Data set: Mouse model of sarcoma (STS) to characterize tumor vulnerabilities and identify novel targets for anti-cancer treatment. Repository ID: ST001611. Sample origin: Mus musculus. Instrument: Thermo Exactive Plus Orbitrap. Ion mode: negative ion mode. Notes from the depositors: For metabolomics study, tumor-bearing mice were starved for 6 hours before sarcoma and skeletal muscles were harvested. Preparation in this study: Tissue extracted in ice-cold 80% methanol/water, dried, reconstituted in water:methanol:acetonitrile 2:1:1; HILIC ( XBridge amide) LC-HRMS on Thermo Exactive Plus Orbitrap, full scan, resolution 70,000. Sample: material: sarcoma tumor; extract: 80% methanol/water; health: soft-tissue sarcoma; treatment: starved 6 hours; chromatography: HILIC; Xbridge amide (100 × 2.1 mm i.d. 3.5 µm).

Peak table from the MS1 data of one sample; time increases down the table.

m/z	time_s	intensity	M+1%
108.977	434	1.2e5	-
787.036	434	9.3e4	-
128.007	435	2.9e5	-
813.091	435	2.3e5	112
536.999	435	2.1e5	-
124.765	435	1.4e5	-
253.022	435	1.4e5	-
493.017	435	8.2e4	-
252.015	435	8.1e4	-
628.061	436	3.5e5	-
999.616	436	2.4e5	-
253.014	436	2.3e5	-
128.002	436	1.9e5	-
127.000	436	1.5e5	-
125.998	437	2.9e5	-
396.019	437	1.2e5	-
771.065	438	2.0e5	-
662.016	440	1.2e5	-
413.980	440	9.7e4	-
333.010	441	9.1e4	-
415.103	441	8.9e4	-
304.980	441	5.8e4	-
283.993	441	3.8e4	-
146.082	442	1.3e5	-
261.053	442	1.1e5	-
263.068	442	8.9e4	-
224.008	442	4.1e4	-
281.249	442	3.1e4	-
362.096	442	3.1e4	-
290.088	443	1.8e5	10
238.093	443	7.2e4	-
198.075	443	7.2e4	-
337.039	443	6.5e4	-
227.202	443	6.2e4	-
258.083	443	6.1e4	-
115.053	443	5.7e4	-
251.103	443	5.1e4	-
218.139	443	4.5e4	-
146.024	443	3.4e4	-
112.041	443	2.9e4	-
139.051	443	2.9e4	-
240.000	443	2.7e4	-
164.000	443	2.2e4	-
173.082	443	1.7e4	-
267.981	443	1.6e4	-
128.071	444	2.9e5	-
272.045	444	2.8e5	10
196.059	444	2.5e5	-
363.108	444	2.2e5	12
296.135	444	2.1e5	11
256.068	444	1.7e5	12
158.119	444	1.2e5	-
818.596	444	1.2e5	-
442.193	444	1.0e5	-
202.108	444	7.0e4	-
262.130	444	6.2e4	-
507.186	444	4.1e4	-
360.131	444	4.0e4	35
334.081	444	3.9e4	-
792.581	444	3.7e4	-
212.033	444	3.5e4	-
171.066	444	3.1e4	-
258.146	444	2.7e4	-
816.579	444	2.5e4	-
147.066	444	2.1e4	-
892.611	444	1.7e4	-
274.069	444	1.4e4	-
820.602	444	1.3e4	-
191.108	444	1.2e4	-
257.043	444	7.9e3	-
131.035	445	3.0e5	-
306.086	445	2.5e5	9
242.052	445	8.3e4	-
155.010	445	6.5e4	-
187.010	445	5.7e4	-
165.019	445	5.3e4	-
309.040	445	3.9e4	-
198.044	445	1.8e4	-
179.063	445	1.6e4	-
212.068	445	1.5e4	-
842.595	445	1.4e4	-
284.162	445	1.2e4	-
840.581	445	1.2e4	-
369.121	447	1.2e5	15
220.996	447	1.1e5	-
163.061	447	7.6e4	-
173.093	447	7.0e4	-
168.067	447	6.9e4	-
295.067	447	6.5e4	-
219.045	447	6.3e4	-
240.099	447	6.3e4	-
269.088	447	6.0e4	-
259.130	447	5.8e4	-
180.034	447	5.4e4	-
126.905	447	4.7e4	-
225.062	447	4.5e4	-
256.236	447	4.4e4	-
232.975	447	4.3e4	-
368.125	447	3.3e4	-
283.029	447	3.3e4	-
